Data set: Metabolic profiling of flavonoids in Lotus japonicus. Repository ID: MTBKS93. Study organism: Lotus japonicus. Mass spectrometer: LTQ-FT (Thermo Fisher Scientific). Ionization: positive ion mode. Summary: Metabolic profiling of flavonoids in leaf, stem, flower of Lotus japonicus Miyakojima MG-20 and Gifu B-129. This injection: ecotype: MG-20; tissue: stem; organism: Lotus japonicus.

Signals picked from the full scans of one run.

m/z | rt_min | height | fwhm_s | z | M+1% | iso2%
236.1838 | 47.53 | 9.6e3 | 132 | - | - | -
819.4165 | 47.53 | 3.8e3 | 23 | - | - | -
271.1848 | 47.60 | 1.3e4 | 30 | - | - | -
224.1857 | 47.60 | 9.5e3 | 45 | - | - | -
1141.6576 | 47.60 | 6.1e3 | 42 | - | - | -
304.6410 | 47.66 | 2.6e4 | 239 | - | - | -
380.0276 | 47.66 | 9.3e3 | 182 | - | - | -
376.0323 | 47.73 | 2.2e4 | 11 | - | - | -
589.1912 | 47.73 | 5.1e3 | 34 | - | - | -
294.2638 | 47.79 | 2.2e4 | 19 | - | - | -
607.2158 | 47.79 | 2.0e4 | 19 | - | - | -
549.2126 | 47.79 | 1.2e4 | 19 | - | - | -
1123.5553 | 47.79 | 5.9e3 | 57 | - | - | -
1124.7875 | 47.79 | 5.1e3 | 94 | - | - | -
281.1703 | 47.85 | 7.6e3 | 278 | - | - | -
612.8197 | 47.91 | 2.1e4 | 275 | - | - | -
649.2876 | 47.91 | 2.0e4 | 19 | - | - | -
822.4092 | 47.91 | 8.2e3 | 42 | - | - | -
665.2830 | 47.98 | 1.2e4 | 19 | - | - | -
280.9165 | 47.98 | 8.9e3 | 216 | - | - | -
1139.6086 | 47.98 | 4.4e3 | 42 | - | - | -
465.1760 | 48.04 | 2.3e4 | 19 | - | - | -
1109.6639 | 48.04 | 1.8e4 | 209 | - | - | -
1123.7417 | 48.04 | 1.6e4 | 305 | - | - | -
1103.6627 | 48.04 | 1.4e4 | 221 | - | - | -
1245.5915 | 48.04 | 1.2e4 | 11 | - | - | -
272.1912 | 48.04 | 1.1e4 | 45 | - | - | -
563.3451 | 48.04 | 9.7e3 | 219 | - | - | -
224.1857 | 48.04 | 8.7e3 | 45 | - | - | -
367.2297 | 48.04 | 6.5e3 | 64 | - | - | -
1127.6478 | 48.04 | 3.0e3 | 34 | - | - | -
562.8657 | 48.04 | 2.9e3 | 26 | - | - | -
405.4590 | 48.10 | 1.7e4 | 98 | - | - | -
207.1590 | 48.10 | 8.1e3 | 23 | - | - | -
609.2583 | 48.10 | 5.8e3 | 38 | - | - | -
367.5724 | 48.10 | 3.9e3 | 34 | - | - | -
376.0334 | 48.17 | 2.4e4 | 30 | - | - | -
203.0954 | 48.17 | 6.3e3 | 137 | - | - | -
224.7382 | 48.17 | 4.2e3 | 34 | - | - | -
805.2698 | 48.23 | 1.3e4 | 15 | 1 | 58 | -
